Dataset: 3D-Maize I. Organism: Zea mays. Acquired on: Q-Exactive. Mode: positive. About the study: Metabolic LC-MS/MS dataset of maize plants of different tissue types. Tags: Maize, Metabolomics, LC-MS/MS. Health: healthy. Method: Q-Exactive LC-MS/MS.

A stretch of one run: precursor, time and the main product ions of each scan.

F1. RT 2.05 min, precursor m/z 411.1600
VS (> 50 %) at m/z 411.1616.
M (4–15 %) at m/z 188.0960, 280.3928.
W (≤ 4 %) at m/z 77.6722, 91.8949, 102.7437, 155.7199, 166.4436, 178.4762, 200.7035.

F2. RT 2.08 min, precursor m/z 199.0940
VS (> 50 %) at m/z 128.9508, 146.9613.
S (15–50 %) at m/z 88.9697, 125.0026, 125.9613, 135.9455, 153.9580, 158.9613, 176.9744, 199.0945.
M (4–15 %) at m/z 100.0771, 106.9934, 107.9520, 114.9725, 130.0879, 149.9860, 155.9768, 158.0052, 159.9703, 176.0162, 177.9587, 194.9459.

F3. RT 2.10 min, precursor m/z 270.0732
VS (> 50 %) at m/z 84.9612, 192.9135, 210.9243, 238.9186, 248.9045, 266.9138.
S (15–50 %) at m/z 81.0711, 87.0453, 97.9822, 164.8462, 220.9071.

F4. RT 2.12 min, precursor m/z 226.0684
VS (> 50 %) at m/z 158.0811.
S (15–50 %) at m/z 90.9772.
M (4–15 %) at m/z 159.0845, 163.9408, 181.9511.
W (≤ 4 %) at m/z 79.0550, 86.0612, 87.0453, 96.8847, 106.0663, 111.0322, 128.9518, 130.0876, 131.8695, 146.9624, 173.1299, 186.9580, 194.1572, 208.0602, 209.2384, 219.0967, 226.0699.

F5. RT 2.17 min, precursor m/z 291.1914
VS (> 50 %) at m/z 87.0446, 172.0967, 186.1125.
S (15–50 %) at m/z 101.0601.
M (4–15 %) at m/z 173.1026, 187.1187.
W (≤ 4 %) at m/z 86.0613, 88.0487, 90.9777, 98.0228, 130.0876, 143.0961, 202.1110, 240.9201, 246.1359.

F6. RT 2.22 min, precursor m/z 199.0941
VS (> 50 %) at m/z 128.9509, 146.9613.
S (15–50 %) at m/z 88.9690, 100.0761, 125.0042, 125.9628, 135.9454, 153.9559, 158.9614, 176.9745, 199.0971.
M (4–15 %) at m/z 90.9484, 97.0088, 106.9937, 107.9520, 114.9730, 130.0880, 131.9758, 155.9767, 158.0049, 176.0149, 194.9461.

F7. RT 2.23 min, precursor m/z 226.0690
VS (> 50 %) at m/z 158.0812.
S (15–50 %) at m/z 90.9772.
M (4–15 %) at m/z 86.0614, 128.9521, 159.0845, 163.9407, 181.9531, 226.0718.
W (≤ 4 %) at m/z 80.9582, 84.9608, 87.0453, 90.9489, 123.9472, 130.0878, 146.9631, 158.9649, 184.9720, 186.9590, 203.9410, 204.9704.

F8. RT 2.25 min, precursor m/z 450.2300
VS (> 50 %) at m/z 155.0724, 433.2066.
S (15–50 %) at m/z 434.2177.
M (4–15 %) at m/z 90.9779, 134.0478, 156.0753, 173.0828, 183.1243, 217.1089, 315.6789, 389.1832, 425.2271.

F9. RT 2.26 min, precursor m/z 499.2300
VS (> 50 %) at m/z 172.0968, 186.1125, 268.1155.
S (15–50 %) at m/z 87.0454, 101.0612, 254.0994.
M (4–15 %) at m/z 77.0249, 142.0646, 187.1181, 230.0930, 253.1190, 269.1212, 411.3301.

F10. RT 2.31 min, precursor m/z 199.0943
VS (> 50 %) at m/z 128.9509, 146.9614, 199.0943.
S (15–50 %) at m/z 88.9691, 100.0763, 125.0026, 135.9455, 153.9581, 158.9613, 176.9745.
M (4–15 %) at m/z 90.9492, 106.9936, 107.9522, 111.0457, 114.9733, 125.9627, 130.0879, 155.9765, 158.0051, 176.0156, 177.9590, 194.9460.

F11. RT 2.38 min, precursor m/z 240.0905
VS (> 50 %) at m/z 172.0968, 240.0924.
S (15–50 %) at m/z 87.0446, 158.0812.
M (4–15 %) at m/z 173.1004.
W (≤ 4 %) at m/z 86.0613, 88.0486, 89.0609, 159.0857, 194.9457, 217.9631.

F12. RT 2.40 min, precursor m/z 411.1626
VS (> 50 %) at m/z 411.1619.
M (4–15 %) at m/z 144.8575, 200.8383.
W (≤ 4 %) at m/z 84.4304.

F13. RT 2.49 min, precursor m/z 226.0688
VS (> 50 %) at m/z 90.9772, 158.0812.
S (15–50 %) at m/z 163.9425.
M (4–15 %) at m/z 86.0613, 128.9525, 146.9627, 158.9654, 159.0870, 181.9534, 226.0724.
W (≤ 4 %) at m/z 84.9610, 87.0454, 105.9361, 130.0875, 135.9464, 161.9477, 162.0089, 163.0042, 193.9275.

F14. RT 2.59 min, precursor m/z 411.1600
VS (> 50 %) at m/z 411.1630.
M (4–15 %) at m/z 149.0813, 160.1472, 320.2267.

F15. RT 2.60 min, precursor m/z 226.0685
VS (> 50 %) at m/z 90.9772, 158.0812.
S (15–50 %) at m/z 181.9513.
M (4–15 %) at m/z 86.0610, 130.0876, 158.9658, 159.0863, 163.9404.
W (≤ 4 %) at m/z 84.9609, 92.0878, 120.9813, 123.0817, 123.9465, 128.9524, 136.1704, 146.9628, 186.9581, 203.0258, 213.1172, 226.0702.

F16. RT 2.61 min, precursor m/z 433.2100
VS (> 50 %) at m/z 155.0703.
S (15–50 %) at m/z 111.0444, 173.0809, 217.1107, 433.2065.
M (4–15 %) at m/z 83.0498, 87.0455, 127.0771, 129.0561, 156.0760, 389.1889.
W (≤ 4 %) at m/z 86.0607, 90.9779, 101.0611, 113.0606, 174.0862, 218.1139, 220.9370, 261.1354, 283.1758, 345.1582, 390.1901.

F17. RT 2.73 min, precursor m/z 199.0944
VS (> 50 %) at m/z 128.9508, 146.9613.
S (15–50 %) at m/z 88.9691, 100.0772, 101.0602, 125.0028, 130.0880, 135.9454, 153.9580, 158.9614, 176.9745, 199.0944.
M (4–15 %) at m/z 106.9934, 107.9520, 114.9729, 125.9627, 131.9759, 155.9765, 158.0046, 176.0153, 177.9588, 194.9456.

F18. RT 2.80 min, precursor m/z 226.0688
VS (> 50 %) at m/z 90.9771, 158.0811.
S (15–50 %) at m/z 163.9405.
M (4–15 %) at m/z 86.0612, 128.9524, 158.9647, 159.0854, 181.9533.
W (≤ 4 %) at m/z 84.9607, 101.0982, 105.9361, 107.0865, 117.9807, 123.0827, 146.9632, 162.0092, 163.0042, 184.9710, 186.9576.

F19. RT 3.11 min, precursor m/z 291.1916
VS (> 50 %) at m/z 87.0446, 172.0968, 186.1124.
S (15–50 %) at m/z 101.0601.
M (4–15 %) at m/z 81.0712, 123.1184, 143.0951, 145.0512, 173.1025, 187.1182, 202.1099.
W (≤ 4 %) at m/z 84.0821, 88.0486, 90.9778, 102.0929, 113.0608, 216.1250, 229.0746, 269.0582.

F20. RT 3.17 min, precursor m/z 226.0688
VS (> 50 %) at m/z 90.9772, 158.0813.
S (15–50 %) at m/z 163.9404.
M (4–15 %) at m/z 84.9609, 86.0614, 146.9631, 159.0866, 163.1142, 181.9535.
W (≤ 4 %) at m/z 113.0603, 121.1026, 123.9465, 128.9516, 130.0879, 144.1047, 158.9661, 162.0087, 163.0055, 181.1236, 209.1196, 220.9085, 226.0713.

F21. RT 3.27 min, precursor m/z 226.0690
VS (> 50 %) at m/z 90.9772, 158.0813.
S (15–50 %) at m/z 163.9407.
M (4–15 %) at m/z 86.0615, 158.9662, 159.0864, 181.9533, 186.9588.
W (≤ 4 %) at m/z 84.9607, 87.0453, 105.9359, 109.1027, 113.9657, 123.9475, 128.9518, 130.0879, 146.9626, 161.9718, 162.0092, 170.0824, 180.0662, 204.9675.

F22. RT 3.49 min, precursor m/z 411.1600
VS (> 50 %) at m/z 411.1632.
M (4–15 %) at m/z 123.1180, 202.1094, 225.1078.
W (≤ 4 %) at m/z 77.9594, 123.9498.

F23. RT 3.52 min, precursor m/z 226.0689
VS (> 50 %) at m/z 90.9772, 158.0812.
M (4–15 %) at m/z 86.0610, 163.9426, 181.9532.
W (≤ 4 %) at m/z 81.0707, 84.9610, 87.0453, 93.0713, 107.0863, 125.0611, 128.9521, 141.9609, 146.9624, 153.1292, 158.9655, 159.0859, 161.9709, 162.0084, 163.1129, 181.1241, 191.1472.

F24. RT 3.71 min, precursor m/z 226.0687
VS (> 50 %) at m/z 90.9772, 158.0812.
M (4–15 %) at m/z 84.9611, 86.0613, 95.0865, 146.9634, 159.0868, 161.9714, 163.9406, 181.9531, 186.9598, 209.1551.
W (≤ 4 %) at m/z 83.0866, 87.0452, 107.0869, 109.1025, 121.1026, 158.9660, 162.0091, 163.0039, 181.1241, 207.1399.

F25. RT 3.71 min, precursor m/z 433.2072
VS (> 50 %) at m/z 155.0702.
S (15–50 %) at m/z 173.0808, 217.1104, 433.2068.
M (4–15 %) at m/z 83.0505, 111.0456, 127.0770, 129.0564, 156.0737, 389.1827.
W (≤ 4 %) at m/z 83.0457, 83.0869, 90.9779, 101.0609, 113.0605, 174.0860, 199.0985, 220.9372, 261.1364, 345.1596, 390.1891.

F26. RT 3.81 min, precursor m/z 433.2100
VS (> 50 %) at m/z 155.0702.
S (15–50 %) at m/z 173.0809, 433.2067.
M (4–15 %) at m/z 83.0497, 111.0444, 127.0770, 129.0550, 156.0737, 217.1104, 389.1808.
W (≤ 4 %) at m/z 83.0868, 89.0248, 101.0610, 113.0608, 123.1183, 174.0860, 199.0981, 218.1128, 220.9364, 261.1365, 345.1581, 390.1880.

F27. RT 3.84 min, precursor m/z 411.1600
VS (> 50 %) at m/z 411.1621.
M (4–15 %) at m/z 123.1184, 202.1095.
W (≤ 4 %) at m/z 81.0703, 314.2236.

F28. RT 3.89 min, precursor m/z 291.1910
VS (> 50 %) at m/z 87.0455, 113.0599, 172.0967, 186.1152.
S (15–50 %) at m/z 101.0601.
M (4–15 %) at m/z 81.0712, 90.9779, 123.1183, 173.1021, 187.1178.
W (≤ 4 %) at m/z 86.0613, 95.0872, 131.0347, 143.0956.

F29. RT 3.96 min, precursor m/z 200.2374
VS (> 50 %) at m/z 200.2407.
S (15–50 %) at m/z 128.9527, 146.9634.
M (4–15 %) at m/z 88.9695, 101.0615, 111.0819, 116.1451, 125.9630, 128.1454, 131.9762, 135.9473, 149.9869, 153.9583, 155.9771, 158.9636, 176.9745.
W (≤ 4 %) at m/z 81.0712, 90.9492, 132.9710, 159.9708, 177.9819, 183.1405.

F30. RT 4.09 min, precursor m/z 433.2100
VS (> 50 %) at m/z 155.0703.
S (15–50 %) at m/z 111.0444, 173.0833, 217.1071, 433.2068.
M (4–15 %) at m/z 83.0504, 90.9780, 127.0756, 156.0760, 389.1810.
W (≤ 4 %) at m/z 83.0867, 87.0452, 101.0606, 113.0608, 123.1181, 129.0562, 199.0981, 218.1127, 220.9369, 261.1366, 345.1573, 390.1891.

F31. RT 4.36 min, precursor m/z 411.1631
VS (> 50 %) at m/z 411.1622.
M (4–15 %) at m/z 123.1182.
W (≤ 4 %) at m/z 84.0816, 87.0450, 94.0363, 94.0419, 123.8481, 173.9635, 202.1104, 217.9625, 266.2534, 273.9749, 345.1692.

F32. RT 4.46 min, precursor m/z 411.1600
VS (> 50 %) at m/z 411.1623.
W (≤ 4 %) at m/z 81.0710, 86.0132, 90.9778, 176.8520, 202.1086, 399.3860.

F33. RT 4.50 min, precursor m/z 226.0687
VS (> 50 %) at m/z 90.9771, 158.0811.
M (4–15 %) at m/z 81.0713, 83.0869, 84.9610, 86.0614, 91.0557, 158.9660, 159.0849, 162.0095, 163.1505, 163.9424, 181.1253, 181.9536, 207.1777, 209.1563.
W (≤ 4 %) at m/z 93.0711, 95.0867, 107.0867, 121.1027, 179.1445, 226.0715.

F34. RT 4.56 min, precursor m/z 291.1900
VS (> 50 %) at m/z 87.0446, 172.0966, 186.1124.
S (15–50 %) at m/z 101.0600, 113.0613.
M (4–15 %) at m/z 81.0708, 90.9780, 133.0661, 173.1012, 269.0623.
W (≤ 4 %) at m/z 83.0868, 175.8343.

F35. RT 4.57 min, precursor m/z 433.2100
VS (> 50 %) at m/z 155.0703.
S (15–50 %) at m/z 111.0443, 173.0808, 217.1070, 433.2066.
M (4–15 %) at m/z 83.0498, 127.0755, 156.0758, 389.1803.
W (≤ 4 %) at m/z 90.9778, 101.0613, 113.0607, 129.0564, 174.0860, 199.0988, 261.1369, 345.1614, 390.1884.

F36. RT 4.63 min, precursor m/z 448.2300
VS (> 50 %) at m/z 133.0648.
S (15–50 %) at m/z 297.1328, 433.2063.
M (4–15 %) at m/z 134.0682, 155.0702, 279.1229, 298.1416.
W (≤ 4 %) at m/z 81.0348, 83.0502, 107.0867, 111.0456, 129.0561, 151.0773, 173.0833, 217.1095, 280.1292, 389.1849.

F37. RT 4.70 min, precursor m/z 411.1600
VS (> 50 %) at m/z 411.1621.
M (4–15 %) at m/z 87.0452, 123.1181.
W (≤ 4 %) at m/z 95.0867, 122.1068, 202.1093, 226.8121, 260.8588.

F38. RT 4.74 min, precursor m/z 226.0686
VS (> 50 %) at m/z 90.9772, 158.0812.
S (15–50 %) at m/z 83.0862.
M (4–15 %) at m/z 81.0712, 84.9610, 93.0714, 95.0869, 97.0663, 107.0872, 109.1026, 117.9812, 121.1028, 149.1341, 158.9653, 159.0857, 162.0095, 163.1511, 163.9422, 181.9534.
W (≤ 4 %) at m/z 87.0452, 113.0609, 146.9629.

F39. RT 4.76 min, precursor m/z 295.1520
VS (> 50 %) at m/z 133.0648.
S (15–50 %) at m/z 87.0456, 90.9771, 172.0993, 232.9315, 249.1471, 250.9378.
M (4–15 %) at m/z 81.0710, 84.9611, 107.0869, 123.1175, 158.9655, 254.1032, 279.2003.
W (≤ 4 %) at m/z 90.9730, 121.1020, 155.0726, 204.9336, 250.1536.

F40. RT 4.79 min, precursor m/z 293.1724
VS (> 50 %) at m/z 293.1726.
S (15–50 %) at m/z 87.0455.
M (4–15 %) at m/z 87.0405, 90.9781, 113.0612, 158.9662, 172.0993, 220.0663, 229.0732, 247.1714, 254.1031.
W (≤ 4 %) at m/z 107.0869, 135.1186, 143.1095, 147.0400, 151.1142, 223.1766, 249.1508.

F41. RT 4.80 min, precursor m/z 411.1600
VS (> 50 %) at m/z 411.1625.
W (≤ 4 %) at m/z 81.0711, 85.0729, 120.9606, 141.8391, 287.9942, 301.1461.

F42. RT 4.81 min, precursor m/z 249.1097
VS (> 50 %) at m/z 249.1094.
M (4–15 %) at m/z 86.0611, 173.0821.
W (≤ 4 %) at m/z 81.0709, 87.0451, 90.9779, 91.1258, 105.0345, 117.0768, 158.0828, 196.9785, 203.0421, 203.0610, 203.1444, 203.1822.

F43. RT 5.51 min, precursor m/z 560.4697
VS (> 50 %) at m/z 89.0609, 143.0173.
S (15–50 %) at m/z 79.9870, 89.0067, 93.1186, 95.0864, 108.0806, 118.9886, 218.8071, 261.2243, 366.0873, 405.6591, 472.3357.

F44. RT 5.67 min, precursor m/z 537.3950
VS (> 50 %) at m/z 537.3949.
W (≤ 4 %) at m/z 369.2142.

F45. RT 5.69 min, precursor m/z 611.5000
VS (> 50 %) at m/z 333.2036.
S (15–50 %) at m/z 334.2069, 611.5000.
M (4–15 %) at m/z 333.1662.
W (≤ 4 %) at m/z 81.0711, 89.0611, 95.0865, 109.1024, 235.1336, 255.2354, 335.2162.

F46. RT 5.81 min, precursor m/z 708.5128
VS (> 50 %) at m/z 439.2029, 495.2659.
S (15–50 %) at m/z 327.0783, 383.1406, 440.2064, 496.2688, 551.3282, 552.3318, 607.3908, 608.3942, 663.4526, 664.4556.
M (4–15 %) at m/z 184.0759, 384.1434, 495.1993, 553.3481.
W (≤ 4 %) at m/z 81.0713, 95.0869, 383.0963, 439.1445, 497.2797, 609.4058.

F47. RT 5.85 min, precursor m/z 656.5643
VS (> 50 %) at m/z 165.0910, 217.1222.
S (15–50 %) at m/z 203.1066, 218.1256, 345.2057.
M (4–15 %) at m/z 81.0705, 99.0808, 151.0755, 166.0943, 181.1223, 189.1269, 333.2055, 346.2095, 369.2422, 429.3726, 593.4927, 594.4968, 611.5023, 612.5062.
W (≤ 4 %) at m/z 89.0602, 204.1101, 315.1952.

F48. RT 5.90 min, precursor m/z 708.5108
VS (> 50 %) at m/z 439.2029, 495.2655.
S (15–50 %) at m/z 383.1403, 440.2063, 496.2689, 551.3281, 552.3314, 607.3906, 608.3939, 663.4529, 664.4564.
M (4–15 %) at m/z 327.0778, 384.1440, 497.2719, 665.4598.
W (≤ 4 %) at m/z 328.0805, 385.1474, 441.2101, 553.3348, 609.3978.

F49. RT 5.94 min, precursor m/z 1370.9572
VS (> 50 %) at m/z 495.2655, 551.3280, 607.3907, 663.4530.
S (15–50 %) at m/z 383.1403, 439.2030, 496.2690, 552.3316, 608.3939, 664.4564.
M (4–15 %) at m/z 327.0772, 440.2064, 708.5106.
W (≤ 4 %) at m/z 384.1443, 497.2710, 553.3355, 609.3979, 665.4598, 709.5139.

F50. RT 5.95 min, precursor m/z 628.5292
VS (> 50 %) at m/z 165.0910, 217.1222.
S (15–50 %) at m/z 203.1066, 218.1257, 345.2060.
M (4–15 %) at m/z 91.0579, 99.0810, 149.0981, 151.0754, 166.0967, 181.1221, 189.1273, 285.0148, 333.2057, 346.2103, 355.0697, 369.2491, 429.3718, 593.4927, 594.4948, 611.5142.
W (≤ 4 %) at m/z 315.2002.

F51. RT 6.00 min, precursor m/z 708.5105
VS (> 50 %) at m/z 439.2031, 495.2655, 551.3282, 607.3908.
S (15–50 %) at m/z 383.1404, 440.2063, 496.2690, 552.3314, 608.3939, 663.4531, 664.4565.
M (4–15 %) at m/z 327.0774, 384.1437, 497.2719, 553.3342, 609.3984, 665.4606.
W (≤ 4 %) at m/z 328.0807, 441.2094.

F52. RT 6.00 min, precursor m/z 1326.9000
VS (> 50 %) at m/z 439.2031, 495.2656.
S (15–50 %) at m/z 383.1405, 440.2068, 496.2690, 551.3281, 552.3318, 607.3906, 608.3948, 663.4535, 664.4579.
M (4–15 %) at m/z 327.0777, 384.1436, 497.2722.
W (≤ 4 %) at m/z 328.0872, 441.2119, 495.1977, 496.2007, 553.3429, 609.4096, 665.4690.

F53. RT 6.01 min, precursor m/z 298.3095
VS (> 50 %) at m/z 298.3108.
M (4–15 %) at m/z 102.0917.
W (≤ 4 %) at m/z 79.9596, 83.0868, 89.0610, 95.0871, 103.0405, 116.1087, 121.1128, 124.0376, 152.9403, 186.2241.

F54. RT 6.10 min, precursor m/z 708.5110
VS (> 50 %) at m/z 439.2030, 495.2657, 551.3281.
S (15–50 %) at m/z 383.1404, 440.2063, 496.2690, 552.3316, 607.3908, 608.3940, 663.4532, 664.4564.
M (4–15 %) at m/z 327.0778, 384.1437, 497.2710.
W (≤ 4 %) at m/z 328.0814, 441.2094, 553.3341, 609.3964, 665.4594.

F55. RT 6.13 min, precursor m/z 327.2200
VS (> 50 %) at m/z 137.0597, 277.1797.
S (15–50 %) at m/z 231.1740, 278.1841, 295.1898.
M (4–15 %) at m/z 81.0713, 95.0870, 111.0456, 121.1027, 123.1178, 133.1023, 135.1188, 138.0631, 151.0887, 161.0985, 203.1796, 249.1848, 296.1981, 311.2994.
W (≤ 4 %) at m/z 109.1023, 151.0772, 250.1906.

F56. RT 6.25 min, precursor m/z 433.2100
VS (> 50 %) at m/z 155.0703.
S (15–50 %) at m/z 173.0810, 217.1107, 433.2068.
M (4–15 %) at m/z 83.0504, 87.0456, 111.0445, 156.0755, 389.1909.
W (≤ 4 %) at m/z 83.0866, 85.1022, 89.0611, 93.0710, 95.0866, 101.0608, 119.0869, 127.0767, 129.0559, 135.1177, 149.0253, 218.1134, 355.8434.

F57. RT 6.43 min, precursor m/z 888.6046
VS (> 50 %) at m/z 820.6263, 821.6305.
S (15–50 %) at m/z 609.2687.
M (4–15 %) at m/z 549.2502, 550.2609, 551.2406, 608.2689, 610.2678, 611.2766, 822.6348, 888.5919.
W (≤ 4 %) at m/z 318.0200, 461.2881, 470.4029, 476.2268, 493.4150, 588.6992, 591.2583, 592.2687.

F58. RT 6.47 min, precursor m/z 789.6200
VS (> 50 %) at m/z 789.6154.
W (≤ 4 %) at m/z 85.0772, 106.8888, 111.0930, 111.9152, 124.8501, 128.1199, 133.0876, 142.0306, 198.9768, 269.2521, 408.4413, 477.7480, 493.3533, 583.4213, 645.5552, 651.4811.

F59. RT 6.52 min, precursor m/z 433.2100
VS (> 50 %) at m/z 155.0702.
S (15–50 %) at m/z 173.0809, 217.1107, 433.2072.
M (4–15 %) at m/z 83.0502, 87.0455, 95.0867, 111.0447, 156.0759, 389.1866.
W (≤ 4 %) at m/z 97.1029, 98.9856, 101.0605, 107.0867, 109.1022, 123.1185, 127.0769, 129.0561, 149.0239, 162.9991, 338.9839, 345.1578.

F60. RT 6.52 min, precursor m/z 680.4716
VS (> 50 %) at m/z 439.2050, 495.2667.
S (15–50 %) at m/z 91.0586, 93.0380, 383.1466, 496.2786, 551.3279, 552.3437, 607.3895, 608.4072, 663.4655.
M (4–15 %) at m/z 77.0427, 81.0710, 95.0870, 161.1366, 318.7960, 327.0850, 335.2238, 440.2141, 560.7062, 585.6097, 664.4734.
